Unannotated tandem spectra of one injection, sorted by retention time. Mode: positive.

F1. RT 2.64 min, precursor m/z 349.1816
136.059[0.112]
137.042[0.041]
154.940[0.018]
349.181[1.000]

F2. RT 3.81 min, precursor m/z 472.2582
166.090[0.035]
447.237[0.031]
469.246[0.182]
469.747[0.094]
470.248[0.059]
472.256[1.000]

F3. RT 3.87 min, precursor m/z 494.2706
89.058[0.046]
491.259[0.106]
491.760[0.053]
492.290[0.075]
494.270[1.000]

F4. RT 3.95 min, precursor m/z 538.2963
133.083[0.056]
144.074[0.034]
535.285[0.152]
535.795[0.089]
538.297[1.000]

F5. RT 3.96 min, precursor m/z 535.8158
144.074[1.000]

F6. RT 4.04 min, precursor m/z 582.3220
558.014[0.052]
579.816[0.052]
582.321[1.000]

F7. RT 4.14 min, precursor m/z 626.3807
476.992[0.031]
478.990[0.037]
540.003[0.038]
541.007[0.120]
559.017[0.031]
622.021[0.034]
623.032[1.000]
624.034[0.225]

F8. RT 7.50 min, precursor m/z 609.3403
247.989[0.031]
609.340[1.000]

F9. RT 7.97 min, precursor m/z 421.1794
120.914[0.054]
134.927[0.093]
146.972[0.075]
164.938[0.083]
164.982[0.138]
178.963[0.100]
180.955[0.060]
181.949[0.061]
182.948[1.000]
183.950[0.061]
184.947[0.315]
200.958[0.047]
251.042[0.049]
313.272[0.133]

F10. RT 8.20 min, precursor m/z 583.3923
447.295[0.057]
558.017[0.069]
581.369[0.046]
583.394[1.000]

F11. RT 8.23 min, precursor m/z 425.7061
311.296[0.068]
322.066[0.078]
325.214[1.000]
326.218[0.219]
327.221[0.054]
338.094[0.405]
339.091[0.062]
395.161[0.060]

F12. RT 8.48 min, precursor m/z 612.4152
609.343[0.255]
610.337[0.163]
612.414[1.000]

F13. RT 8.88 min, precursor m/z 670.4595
311.290[0.077]
389.261[0.039]
670.455[1.000]

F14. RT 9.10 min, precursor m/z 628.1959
223.062[0.470]
224.061[0.150]
225.044[0.155]
266.998[0.192]
281.051[0.253]
285.008[0.336]
299.059[0.392]
341.019[0.113]
355.069[1.000]
356.069[0.258]
357.066[0.161]
359.026[0.197]
371.102[0.191]
429.086[0.155]

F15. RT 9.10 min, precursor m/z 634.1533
225.060[0.094]
356.071[0.118]
357.066[0.119]
634.155[1.000]

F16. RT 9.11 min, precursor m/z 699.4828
384.320[0.076]
401.351[0.049]
665.597[0.054]
699.480[1.000]

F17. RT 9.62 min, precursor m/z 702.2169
149.044[0.116]
223.062[0.469]
225.044[0.146]
266.997[0.130]
281.050[0.312]
285.009[0.294]
299.060[0.361]
341.019[0.239]
355.070[1.000]
356.071[0.387]
357.068[0.199]
359.028[0.268]
371.099[0.164]
429.088[0.187]

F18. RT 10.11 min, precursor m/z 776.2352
223.063[0.369]
266.997[0.135]
281.051[0.194]
285.008[0.174]
299.061[0.325]
341.013[0.176]
355.069[1.000]
356.070[0.334]
357.065[0.165]
359.027[0.279]
360.026[0.122]
371.102[0.352]
429.089[0.194]
430.092[0.125]

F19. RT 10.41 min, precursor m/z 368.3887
368.387[1.000]
368.426[0.138]

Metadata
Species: Mus musculus
MS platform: impact
Sample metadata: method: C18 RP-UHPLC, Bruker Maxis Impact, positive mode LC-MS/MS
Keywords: GNPS, Metabolomics, mus musculus
Repository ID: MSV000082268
